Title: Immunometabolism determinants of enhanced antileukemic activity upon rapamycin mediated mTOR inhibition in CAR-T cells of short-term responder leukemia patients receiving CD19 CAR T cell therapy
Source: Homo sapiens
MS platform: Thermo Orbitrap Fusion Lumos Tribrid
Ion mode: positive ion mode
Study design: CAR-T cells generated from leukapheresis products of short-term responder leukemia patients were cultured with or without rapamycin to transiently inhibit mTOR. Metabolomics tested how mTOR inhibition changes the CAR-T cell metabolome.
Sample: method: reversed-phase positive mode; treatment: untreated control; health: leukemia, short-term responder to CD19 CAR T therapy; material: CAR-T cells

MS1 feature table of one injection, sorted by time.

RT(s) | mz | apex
125 | 113.9637 | 2.2e6
127 | 158.9613 | 6.2e6
133 | 316.0328 | 2.7e6
133 | 299.0302 | 2.3e6
133 | 420.0739 | 3.6e6
133 | 283.0576 | 3.5e6
133 | 307.0381 | 3.5e6
136 | 158.9613 | 5.2e6
140 | 158.9613 | 6.4e6
141 | 141.9586 | 4.4e6
142 | 158.9613 | 6.7e6
144 | 132.1019 | 2.9e7
154 | 158.9613 | 7.0e6
157 | 132.1019 | 3.1e7
160 | 113.9637 | 2.2e6
161 | 158.9613 | 6.9e6
161 | 141.9586 | 5.0e6
167 | 141.9586 | 4.9e6
170 | 158.9613 | 7.2e6
177 | 186.9563 | 2.6e6
180 | 141.9586 | 5.1e6
181 | 158.9613 | 7.0e6
187 | 137.0458 | 2.7e6
188 | 158.9613 | 7.1e6
193 | 158.9613 | 6.8e6
197 | 139.9822 | 5.1e6
199 | 158.9613 | 7.0e6
202 | 141.9586 | 5.1e6
207 | 158.9613 | 6.7e6
212 | 141.9586 | 5.0e6
214 | 139.9822 | 4.8e6
236 | 158.9613 | 6.3e6
239 | 158.9613 | 6.2e6
239 | 139.9822 | 4.6e6
256 | 158.9613 | 5.8e6
273 | 158.9613 | 5.2e6
273 | 141.9586 | 4.2e6
274 | 139.9822 | 4.0e6
280 | 158.9613 | 5.0e6
280 | 116.9662 | 2.4e6
285 | 158.9613 | 5.0e6
290 | 116.9662 | 2.3e6
294 | 141.9586 | 4.2e6
296 | 158.9613 | 5.0e6
296 | 139.9822 | 4.0e6
298 | 116.9662 | 2.6e6
302 | 135.9454 | 2.5e6
307 | 158.9613 | 4.4e6
310 | 116.9662 | 2.3e6
311 | 104.0576 | 3.5e6
313 | 158.9614 | 4.7e6
313 | 120.0809 | 5.7e6
314 | 168.0862 | 2.3e6
315 | 166.0868 | 1.8e7
315 | 189.0716 | 8.4e6
315 | 104.0575 | 7.3e6
316 | 167.0897 | 6.4e8
316 | 121.0841 | 2.7e8
316 | 122.0873 | 2.0e7
316 | 120.0809 | 7.4e6
316 | 132.0525 | 7.3e6
316 | 150.0631 | 5.2e6
318 | 169.0934 | 2.3e6
327 | 163.9404 | 2.2e6
337 | 141.9586 | 3.7e6
338 | 158.9613 | 4.7e6
338 | 139.9822 | 3.9e6
355 | 158.9613 | 4.6e6
360 | 158.9613 | 4.7e6
360 | 141.9586 | 3.8e6
365 | 163.9403 | 2.4e6
372 | 135.9454 | 2.8e6
383 | 139.9822 | 3.7e6
386 | 139.9822 | 3.6e6
391 | 158.9613 | 4.3e6
392 | 139.9822 | 3.6e6
392 | 163.9402 | 2.4e6
394 | 139.9822 | 3.5e6
396 | 158.9613 | 4.0e6
399 | 158.9613 | 4.1e6
404 | 158.9613 | 4.1e6
407 | 141.9586 | 3.5e6
408 | 158.9613 | 4.2e6
408 | 135.9454 | 2.9e6
420 | 158.9613 | 4.0e6
430 | 163.9403 | 2.4e6
433 | 135.9454 | 2.8e6
434 | 356.0702 | 2.3e6
438 | 116.9662 | 3.2e6
446 | 329.1424 | 1.1e7
447 | 158.9613 | 4.2e6
448 | 311.1320 | 6.2e6
448 | 163.9403 | 2.2e6
451 | 135.9454 | 2.6e6
451 | 163.9403 | 2.3e6
452 | 371.1011 | 3.9e7
452 | 355.0699 | 8.4e6
452 | 223.0638 | 5.8e6
452 | 297.0826 | 2.8e6
458 | 158.9613 | 4.4e6
